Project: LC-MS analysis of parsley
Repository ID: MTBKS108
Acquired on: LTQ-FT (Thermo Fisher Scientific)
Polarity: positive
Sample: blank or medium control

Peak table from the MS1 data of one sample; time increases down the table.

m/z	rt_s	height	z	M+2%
614.3168	2577	8.9e3	-	-
552.8869	2577	7.9e3	-	-
502.6263	2577	5.2e3	-	-
324.2068	2582	1.2e4	1	-
227.9827	2584	7.2e3	-	-
199.9878	2584	6.2e3	-	-
552.8904	2589	7.6e3	-	-
691.1066	2589	7.2e3	-	-
502.6286	2589	5.3e3	-	-
249.2059	2589	4.2e3	1	-
789.8343	2598	4.1e3	-	-
652.4107	2600	1.0e4	1	-
691.0916	2600	7.0e3	-	-
552.8809	2600	6.5e3	-	-
502.6321	2610	4.3e3	-	-
614.3257	2614	9.0e3	-	-
552.8964	2614	7.6e3	-	-
691.1170	2614	7.2e3	-	-
198.1851	2614	4.4e3	-	-
552.8799	2621	5.3e3	-	-
199.0291	2621	4.1e3	-	-
227.9825	2626	4.3e3	-	-
614.3422	2631	6.5e3	-	-
249.2059	2631	5.1e3	-	-
614.2994	2634	5.5e3	-	-
552.8717	2634	4.9e3	-	-
691.0880	2634	4.8e3	-	-
696.4367	2643	7.6e3	1	-
502.6401	2645	4.9e3	-	-
552.9237	2650	4.7e3	-	-
552.9127	2652	6.0e3	-	-
691.1459	2655	4.9e3	-	-
502.6501	2655	4.6e3	-	-
614.3434	2659	7.7e3	-	-
552.9049	2659	7.0e3	-	-
502.6454	2659	4.4e3	-	-
199.0289	2659	4.0e3	-	-
691.1303	2661	6.5e3	-	-
227.9827	2664	4.3e3	-	-
391.2839	2666	8.6e3	-	-
614.3559	2666	4.7e3	-	-
552.8842	2668	6.0e3	-	-
691.0999	2668	5.9e3	-	-
614.3351	2673	7.5e3	-	-
502.6254	2675	4.1e3	-	-
614.3156	2678	7.2e3	-	-
740.4633	2680	4.5e3	1	-
249.2058	2680	4.4e3	1	-
324.2068	2682	1.1e4	-	-
691.1386	2682	5.4e3	-	-
502.6483	2682	4.3e3	-	-
227.9827	2685	4.3e3	-	-
552.8936	2689	6.6e3	-	-
691.1163	2691	6.8e3	-	-
789.8438	2691	4.3e3	-	-
614.3140	2694	8.3e3	-	-
502.6253	2694	4.9e3	-	-
249.2059	2701	4.0e3	-	-
614.3269	2703	8.3e3	-	-
502.6333	2703	4.7e3	-	-
552.8915	2708	7.5e3	-	-
324.2068	2710	1.2e4	-	-
198.1851	2710	4.5e3	1	-
784.4893	2712	4.4e3	1	-
614.3086	2714	6.8e3	-	-
552.8815	2714	5.6e3	-	-
249.2058	2714	4.1e3	-	-
502.6188	2714	3.9e3	-	-
552.8699	2719	7.8e3	-	-
691.0928	2719	6.2e3	-	-
199.9876	2719	4.0e3	-	-
614.2967	2724	9.1e3	-	-
552.8630	2724	5.6e3	-	-
227.9827	2724	4.6e3	-	-
691.0803	2726	7.1e3	-	-
502.6086	2726	5.1e3	-	-
552.8847	2728	7.3e3	-	-
324.2068	2731	1.2e4	-	-
614.3181	2735	9.6e3	-	-
691.1049	2735	7.6e3	-	-
502.6254	2735	5.4e3	-	-
249.2057	2735	4.6e3	-	-
789.8306	2735	4.4e3	-	-
1382.1694	2735	4.2e3	-	-
552.8940	2742	6.0e3	-	-
502.6330	2742	4.2e3	-	-
828.5153	2744	3.9e3	-	-
614.3409	2747	7.3e3	-	-
249.2059	2747	4.4e3	-	-
324.2067	2749	1.2e4	-	-
614.3119	2751	7.9e3	-	-
227.9825	2763	4.2e3	-	-
199.0293	2763	3.9e3	-	-
614.3276	2765	8.5e3	-	-
691.1153	2765	6.7e3	-	-
614.3397	2765	4.8e3	-	-
789.8419	2765	4.3e3	-	-
552.9063	2765	4.2e3	-	-
552.8969	2770	6.8e3	-	-
198.1849	2774	4.3e3	1	-
249.2059	2774	4.2e3	-	-
691.0958	2777	5.5e3	-	-
614.3022	2779	8.5e3	-	-
691.0869	2779	6.8e3	-	-
502.6141	2779	5.4e3	-	-
552.8731	2781	8.1e3	-	-
691.1386	2784	4.9e3	-	-
614.3444	2786	6.0e3	-	-
552.9114	2786	5.4e3	-	-
502.6343	2788	4.6e3	-	-
552.8843	2793	7.7e3	-	-
691.1020	2793	6.8e3	-	-
789.8268	2793	4.5e3	-	-
227.9826	2795	4.8e3	-	-
614.2999	2800	7.2e3	-	-
199.9878	2805	4.3e3	-	-
552.8895	2807	8.4e3	-	-
324.2068	2814	1.3e4	-	-
249.2058	2814	4.4e3	-	-
691.1016	2816	7.4e3	-	-
552.8970	2821	7.9e3	-	-
691.1169	2821	7.1e3	-	-
789.8423	2821	4.3e3	-	-
614.3251	2823	9.2e3	-	-
502.6327	2823	5.3e3	-	-
552.9092	2828	6.7e3	-	-
691.1365	2828	6.3e3	-	-
480.8007	2828	5.6e3	2	-
489.3143	2828	5.3e3	-	-
502.6459	2828	4.0e3	-	-
614.3317	2835	8.7e3	-	-
502.6388	2835	5.2e3	-	-
614.3042	2839	7.3e3	-	-
552.8765	2839	6.0e3	-	-
552.8651	2841	6.8e3	-	-
249.2059	2848	4.7e3	-	-
227.9827	2848	4.1e3	-	-
494.3006	2848	4.1e3	2	-
511.3270	2851	6.9e3	2	-
199.0292	2851	4.3e3	-	-
502.8138	2853	6.1e3	2	-
614.3416	2858	7.0e3	-	-
199.9878	2858	3.9e3	-	-
614.3111	2864	8.6e3	-	-
552.8877	2864	8.4e3	-	-
691.1061	2864	7.3e3	-	-
502.6260	2864	5.4e3	-	-
1382.1566	2864	4.0e3	-	-
691.0927	2867	6.6e3	-	-
524.8269	2871	9.4e3	2	-
614.3218	2871	8.5e3	-	-
614.3428	2871	4.9e3	-	-
533.3401	2874	1.1e4	2	-
1382.1689	2874	4.0e3	-	-
691.1152	2876	7.7e3	-	-
198.1852	2876	4.7e3	-	-
789.8339	2878	4.2e3	-	-
614.3347	2881	8.8e3	-	-
552.9052	2883	7.6e3	-	-
691.1278	2883	7.1e3	-	-
502.6392	2883	5.0e3	-	-
614.3040	2888	6.3e3	-	-
552.8756	2888	5.9e3	-	-
691.0879	2888	5.6e3	-	-
198.1849	2890	4.3e3	1	-
324.2068	2892	1.3e4	1	-
227.9827	2892	3.9e3	-	-
555.3534	2895	1.4e4	2	-
546.8400	2895	1.2e4	2	-
614.3323	2895	8.4e3	-	-
538.3268	2897	5.1e3	2	-
691.0915	2902	6.8e3	-	-
199.9877	2904	4.0e3	-	-
1382.1930	2906	4.3e3	-	-
227.9827	2906	4.0e3	-	-
502.6359	2909	4.9e3	-	-
614.3255	2911	8.4e3	-	-
552.8959	2913	7.6e3	-	-
502.6429	2916	5.3e3	-	-
560.3397	2916	5.1e3	2	-
568.8531	2918	9.2e3	2	-
502.6440	2920	5.2e3	-	-
614.3375	2923	9.7e3	-	-
552.9068	2923	7.6e3	-	-
249.2059	2923	4.7e3	-	-
198.1849	2925	4.8e3	-	-
227.9825	2927	4.5e3	-	-
691.0856	2930	5.7e3	-	-
552.8693	2930	5.6e3	-	-
502.6168	2932	5.5e3	-	-
590.8660	2935	1.0e4	2	-
614.3030	2935	8.4e3	-	-
552.8784	2935	8.2e3	-	-
582.3528	2935	4.8e3	2	-
789.8172	2935	4.4e3	-	-
614.3102	2937	9.4e3	-	-
502.6211	2937	5.3e3	-	-
691.0993	2939	7.3e3	-	-
552.8878	2939	6.9e3	-	-
552.9110	2942	5.4e3	-	-
